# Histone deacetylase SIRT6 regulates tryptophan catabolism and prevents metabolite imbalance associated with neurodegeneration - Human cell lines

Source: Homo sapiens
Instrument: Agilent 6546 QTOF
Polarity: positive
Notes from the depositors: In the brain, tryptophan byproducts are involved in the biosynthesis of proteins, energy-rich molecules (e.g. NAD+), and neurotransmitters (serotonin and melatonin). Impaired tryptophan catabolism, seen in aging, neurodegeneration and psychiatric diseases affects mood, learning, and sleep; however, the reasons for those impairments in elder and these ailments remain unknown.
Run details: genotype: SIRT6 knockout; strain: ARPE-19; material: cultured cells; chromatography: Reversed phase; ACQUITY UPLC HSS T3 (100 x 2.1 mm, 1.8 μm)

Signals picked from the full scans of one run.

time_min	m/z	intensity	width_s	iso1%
3.38	64.016	4.1e6	51	-
3.42	267.108	2.0e6	6	15
3.42	217.104	1.6e6	6	10
3.42	289.090	1.6e5	6	15
3.44	529.984	4.5e5	155	14
3.47	360.201	2.9e5	5	21
3.47	243.170	1.6e5	6	17
3.49	166.089	3.8e7	11	-
3.49	167.090	1.5e7	8	8
3.49	120.081	8.0e6	8	8
3.49	331.165	1.6e6	6	20
3.49	188.068	1.4e6	8	10
3.49	204.042	5.2e5	8	10
3.49	673.081	4.6e5	8	23
3.49	149.059	3.8e5	8	11
3.49	131.049	3.5e5	8	10
3.49	210.050	2.7e5	9	11
3.49	103.054	2.6e5	8	9
3.49	107.049	1.7e5	9	9
3.55	265.154	1.9e6	5	17
3.55	280.129	5.5e5	8	16
3.57	122.058	8.9e6	6	6
3.57	100.076	8.1e6	6	6
3.57	221.126	9.0e5	5	11
3.57	199.144	6.1e5	5	12
3.57	295.128	3.2e5	9	17
3.57	138.031	1.7e5	8	-
3.59	237.087	4.2e6	6	14
3.59	259.068	3.7e5	6	13
3.61	249.126	1.6e5	9	15
3.63	209.092	5.3e5	6	12
3.65	221.092	6.5e5	8	13
3.74	233.149	3.9e5	8	12
3.74	283.074	2.4e5	6	18
3.78	220.119	2.1e7	6	11
3.78	461.211	1.5e7	6	19
3.78	242.100	1.4e7	8	10
3.78	258.073	1.4e6	9	10
3.78	157.083	6.6e5	6	8
3.78	483.192	6.0e5	6	21
3.78	359.178	2.0e5	11	20
3.78	264.081	1.8e5	10	13
3.78	749.094	1.7e5	6	25
3.84	189.123	2.6e5	8	11
3.86	384.114	1.6e5	8	17
3.88	219.133	2.6e5	8	-
3.88	174.148	1.7e5	6	11
3.92	508.002	6.1e5	159	-
3.97	483.120	2.9e5	9	22
4.09	237.123	2.9e5	8	14
4.13	488.684	1.8e5	10	51
4.22	516.228	3.6e5	9	49
4.22	527.219	2.9e5	8	50
4.28	233.149	1.7e5	9	13
4.32	203.139	7.2e5	8	11
4.34	157.083	1.4e6	8	7
4.41	146.117	3.7e5	8	9
4.41	189.123	2.9e5	8	9
4.43	234.079	3.1e5	8	12
4.49	231.170	1.7e5	8	-
4.51	232.154	1.1e6	8	13
4.66	247.128	3.5e5	8	14
4.70	261.144	4.9e5	6	14
4.93	232.155	9.3e6	8	12
5.24	261.130	1.3e6	6	12
5.24	239.148	1.8e5	8	13
5.30	249.157	1.9e6	9	15
5.30	227.175	1.7e6	9	15
5.30	475.324	9.9e5	6	27
5.30	265.131	1.9e5	9	16
5.34	157.083	5.1e5	6	7
5.51	231.170	2.9e5	16	15
5.62	122.081	2.7e5	154	7
5.76	276.180	2.1e5	8	15
5.87	298.096	2.5e6	8	15
5.99	402.708	5.7e5	6	39
6.01	261.144	2.7e5	8	14
6.20	335.105	2.2e6	8	22
6.26	291.144	3.1e5	6	18
6.28	223.107	2.5e5	6	15
6.31	295.164	3.0e5	5	18
6.31	234.079	1.9e5	9	11
6.39	566.888	2.4e5	5	-
6.39	567.088	1.7e5	5	-
6.41	708.358	1.9e5	6	47
6.41	276.180	1.8e5	5	17
6.45	206.101	1.3e7	6	8
6.45	409.187	1.1e7	6	22
6.45	188.071	1.0e7	6	12
6.45	159.091	2.8e5	8	-
6.45	712.091	2.4e5	8	27
6.47	205.099	3.7e7	10	-
6.47	231.170	6.7e5	6	13
6.47	227.079	5.5e5	10	14
6.49	243.052	1.6e5	10	16
6.51	318.181	1.9e6	5	21
6.51	261.144	5.2e5	6	13
6.54	114.092	3.2e7	8	13
6.54	227.176	1.7e7	6	13
6.54	136.074	1.4e7	8	7
6.54	152.047	3.7e5	6	7
6.56	249.157	2.7e6	6	14
6.58	663.687	3.4e5	6	103
6.60	498.268	4.1e5	6	-
6.60	498.017	3.8e5	6	62
6.60	593.265	1.8e5	6	61
6.62	508.002	1.6e5	19	13
6.64	295.165	2.4e5	6	20
6.64	712.218	1.9e5	6	-
6.64	830.753	1.9e5	6	78
6.64	712.361	1.8e5	6	9
6.66	305.156	8.1e5	6	13
6.66	300.201	2.0e5	6	16
6.70	192.069	3.6e5	6	9
6.70	214.050	2.6e5	6	9
6.72	786.163	1.5e6	5	35
6.72	348.070	1.1e6	6	13
6.72	439.101	1.1e6	6	20
6.72	413.141	4.2e5	5	19
6.72	381.527	3.6e5	5	59
6.72	808.144	3.2e5	5	31
6.72	571.786	1.8e5	5	60
6.72	901.387	1.8e5	5	43
6.72	451.197	1.8e5	5	46
6.74	708.366	2.2e5	6	-
6.74	708.510	2.1e5	5	-
6.74	826.259	2.1e5	6	-
6.74	708.223	1.6e5	6	-
6.74	708.653	1.6e5	6	-
6.76	322.175	2.3e5	5	-
6.79	958.947	2.5e5	5	94
6.79	822.242	2.3e5	5	-
6.79	822.098	2.1e5	5	-
6.79	822.385	2.0e5	5	-
6.79	958.780	1.7e5	5	167
6.81	709.936	8.9e6	6	2
6.81	828.090	8.8e6	6	5
6.81	710.079	8.7e6	6	1
6.81	710.222	6.5e6	6	-
6.81	709.792	6.4e6	6	7
6.81	828.424	6.2e6	6	1
6.81	827.923	6.1e6	6	138
6.81	710.364	4.0e6	6	-
6.81	993.505	3.3e6	6	13
6.81	993.706	3.2e6	6	6
6.81	993.906	2.6e6	6	3
6.81	993.305	2.5e6	6	32
6.81	709.648	2.5e6	6	47
6.81	621.318	2.4e6	6	-
6.81	621.444	2.4e6	6	-
6.81	827.755	2.4e6	6	-
6.81	710.507	2.3e6	6	-
6.81	828.757	2.2e6	6	-
6.81	621.569	1.9e6	6	-
6.81	621.193	1.8e6	6	67
6.81	994.106	1.6e6	6	-
6.81	993.103	9.9e5	6	-
6.81	621.067	6.9e5	6	23
6.81	621.819	5.7e5	6	-
6.81	244.154	5.7e5	6	14
6.81	831.751	3.9e5	6	76
6.81	997.900	3.4e5	6	15
6.81	998.100	3.2e5	6	-
6.81	621.944	3.2e5	6	-
6.81	831.584	3.0e5	6	121
6.81	168.174	2.9e5	6	-
6.81	998.301	2.5e5	6	-
6.81	997.699	2.3e5	6	39
6.81	912.587	1.6e5	6	56
6.83	442.146	2.4e5	5	-
6.85	794.411	2.0e5	5	-
6.85	709.850	1.8e5	8	-
6.85	827.985	1.7e5	8	224
6.85	681.068	1.7e5	5	-
6.85	681.211	1.6e5	5	-
6.87	677.494	1.4e6	5	-
6.87	790.242	1.3e6	5	5
6.87	677.637	1.2e6	5	-
6.87	677.351	1.1e6	5	7
6.87	790.074	9.6e5	6	126
6.87	677.781	7.8e5	6	-
6.87	790.576	7.4e5	6	-
6.87	677.923	5.3e5	5	-
6.87	948.088	5.3e5	5	10
6.87	592.933	5.0e5	5	-
6.87	948.289	4.9e5	6	-
6.87	593.058	4.4e5	5	-
6.87	677.207	4.3e5	5	34
6.87	789.908	4.0e5	6	72
6.87	947.887	4.0e5	5	30
6.87	592.808	3.8e5	5	51
6.87	948.489	3.6e5	6	-
6.87	593.184	3.4e5	5	-
6.87	678.066	3.2e5	5	-
6.87	948.689	2.3e5	5	-
6.87	592.682	1.7e5	5	-
6.87	947.687	1.6e5	5	-
6.91	706.084	1.1e7	6	2
6.91	706.227	1.0e7	6	1
6.91	823.597	9.4e6	6	5
